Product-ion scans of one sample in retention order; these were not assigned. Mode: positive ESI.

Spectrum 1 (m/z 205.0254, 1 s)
# +++ > 25 %
84.960	98.986	116.997
# ++ 5–25 %
102.971	120.980	135.008	138.964	144.993	153.018	156.976	163.003	174.987	184.971

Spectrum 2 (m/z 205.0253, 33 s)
# +++ > 25 %
84.959	98.986	116.997	144.993	174.985
# ++ 5–25 %
102.971	120.956	120.981	135.009	153.018	156.974	158.991	163.003	181.014	184.971
# + ≤ 5 %
200.948

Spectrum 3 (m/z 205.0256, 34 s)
# +++ > 25 %
84.959	98.986	116.997	163.003	174.985
# ++ 5–25 %
81.959	102.970	120.981	135.008	138.961	144.992	153.021	156.975	181.015	184.970
# + ≤ 5 %
120.955

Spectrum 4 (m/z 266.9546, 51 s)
# +++ > 25 %
84.959	98.987	144.993	163.004	181.013
# ++ 5–25 %
102.970	116.999	120.983	135.007	153.018	234.954	236.948	252.967
# + ≤ 5 %
101.985	219.022	248.971	265.000

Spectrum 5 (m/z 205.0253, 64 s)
# +++ > 25 %
84.959	98.986	102.971	116.997	135.008	174.985
# ++ 5–25 %
101.987	120.980	138.965	144.993	153.020	156.976	163.005	181.014	184.968
# + ≤ 5 %
140.982	182.995

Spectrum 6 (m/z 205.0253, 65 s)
# +++ > 25 %
84.959	98.987	116.998	174.986
# ++ 5–25 %
56.967	102.969	120.981	135.008	144.992	153.018	156.977	163.003	184.968
# + ≤ 5 %
181.014

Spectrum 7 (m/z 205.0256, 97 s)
# +++ > 25 %
84.960	98.986	116.998
# ++ 5–25 %
102.970	120.982	135.008	144.993	153.018	156.977	158.988	163.002	174.986	181.015	184.971

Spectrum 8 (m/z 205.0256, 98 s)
# +++ > 25 %
84.959	98.986	116.998	174.986
# ++ 5–25 %
102.971	135.008	138.965	144.994	153.020	156.975	163.002	181.015	184.970
# + ≤ 5 %
120.981

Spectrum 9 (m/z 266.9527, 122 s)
# +++ > 25 %
84.959	98.986	116.997	144.993	163.003
# ++ 5–25 %
102.971	135.007	153.018	174.983	177.034	181.013	234.953	236.947
# + ≤ 5 %
164.002	233.951

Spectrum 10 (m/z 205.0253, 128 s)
# +++ > 25 %
84.960	98.986	116.998	174.984
# ++ 5–25 %
101.985	102.970	120.981	135.009	138.992	144.993	153.018	156.975	163.004	181.014	184.971

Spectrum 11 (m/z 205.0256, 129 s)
# +++ > 25 %
84.960	98.986	116.998
# ++ 5–25 %
102.970	120.982	135.008	138.962	144.992	153.020	156.975	163.002	174.987	181.015	184.969
# + ≤ 5 %
138.989	140.979	192.996

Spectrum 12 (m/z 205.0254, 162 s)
# +++ > 25 %
84.960	98.986	102.970	116.996	135.007	163.003
# ++ 5–25 %
120.979	144.993	153.019	156.973	158.995	174.986	181.014	184.969
# + ≤ 5 %
120.952	122.970

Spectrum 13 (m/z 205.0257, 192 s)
# +++ > 25 %
84.960	98.986	116.997	144.993	163.004	174.987
# ++ 5–25 %
102.970	120.979	135.008	153.020	181.012	184.969
# + ≤ 5 %
156.974

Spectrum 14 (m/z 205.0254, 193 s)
# +++ > 25 %
84.959	98.987	163.003	174.987
# ++ 5–25 %
102.970	116.997	120.980	135.008	138.990	144.994	153.017	156.975	181.012	184.970
# + ≤ 5 %
138.967	158.992

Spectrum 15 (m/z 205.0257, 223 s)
# +++ > 25 %
84.959	98.986	116.997	135.008
# ++ 5–25 %
101.985	102.970	120.979	144.994	153.022	156.977	163.005	174.986	181.013

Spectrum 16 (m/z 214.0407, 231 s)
# +++ > 25 %
84.959	92.050	108.044	142.985	156.012	198.020	212.034
# ++ 5–25 %
93.057	107.059	110.060	131.058	132.069	133.982	158.930	161.048	170.051	194.024	198.994

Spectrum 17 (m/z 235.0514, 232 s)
# +++ > 25 %
108.044	156.011	170.054	212.035	230.047
# ++ 5–25 %
92.049	93.057	156.077	161.049	180.010	197.012	198.023	202.035	214.086	216.030	216.942	231.048	233.032

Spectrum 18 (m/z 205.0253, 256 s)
# +++ > 25 %
84.959	98.986	116.997	163.004
# ++ 5–25 %
102.969	120.984	135.008	142.985	144.992	153.020	156.973	174.986	181.015

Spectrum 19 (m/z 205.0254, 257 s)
# +++ > 25 %
84.959	98.986	144.993
# ++ 5–25 %
102.969	116.998	135.008	153.018	163.004	174.985	181.013	184.973
# + ≤ 5 %
120.980	138.965

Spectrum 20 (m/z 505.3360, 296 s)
# +++ > 25 %
505.335
# ++ 5–25 %
368.889	428.854	446.860
# + ≤ 5 %
370.867

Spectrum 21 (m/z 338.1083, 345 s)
# +++ > 25 %
127.037	198.997	250.941	260.961	265.133	267.913	338.105

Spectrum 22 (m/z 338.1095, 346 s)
# +++ > 25 %
127.038	129.052	158.930	251.945	258.965	338.110

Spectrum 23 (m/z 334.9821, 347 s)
# +++ > 25 %
186.924	214.918	232.929	250.941
# ++ 5–25 %
102.970	129.051	137.003	149.062	158.930	176.939	194.952	204.935	222.946	230.931	251.947	258.965	290.895	308.914

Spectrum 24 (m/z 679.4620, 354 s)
# +++ > 25 %
679.459
# + ≤ 5 %
679.341

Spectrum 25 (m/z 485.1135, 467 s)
# +++ > 25 %
485.115
# ++ 5–25 %
220.934

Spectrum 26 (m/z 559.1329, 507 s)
# +++ > 25 %
559.132
# + ≤ 5 %
240.920	322.864

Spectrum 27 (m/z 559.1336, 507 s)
# +++ > 25 %
559.131
# ++ 5–25 %
288.922
# + ≤ 5 %
226.957	240.919	308.911

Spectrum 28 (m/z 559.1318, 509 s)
# +++ > 25 %
559.133
# + ≤ 5 %
220.937	240.920	280.912	288.922	308.908

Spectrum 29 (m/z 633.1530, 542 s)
# +++ > 25 %
633.151
# ++ 5–25 %
158.964	226.953
# + ≤ 5 %
90.978

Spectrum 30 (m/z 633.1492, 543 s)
# +++ > 25 %
633.152
# ++ 5–25 %
158.963	226.954
# + ≤ 5 %
90.977	322.870	357.066

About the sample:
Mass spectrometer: impact
Sample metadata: run type: blank; method: C18 RP-UHPLC, positive mode, Bruker Maxis Impact
Dataset: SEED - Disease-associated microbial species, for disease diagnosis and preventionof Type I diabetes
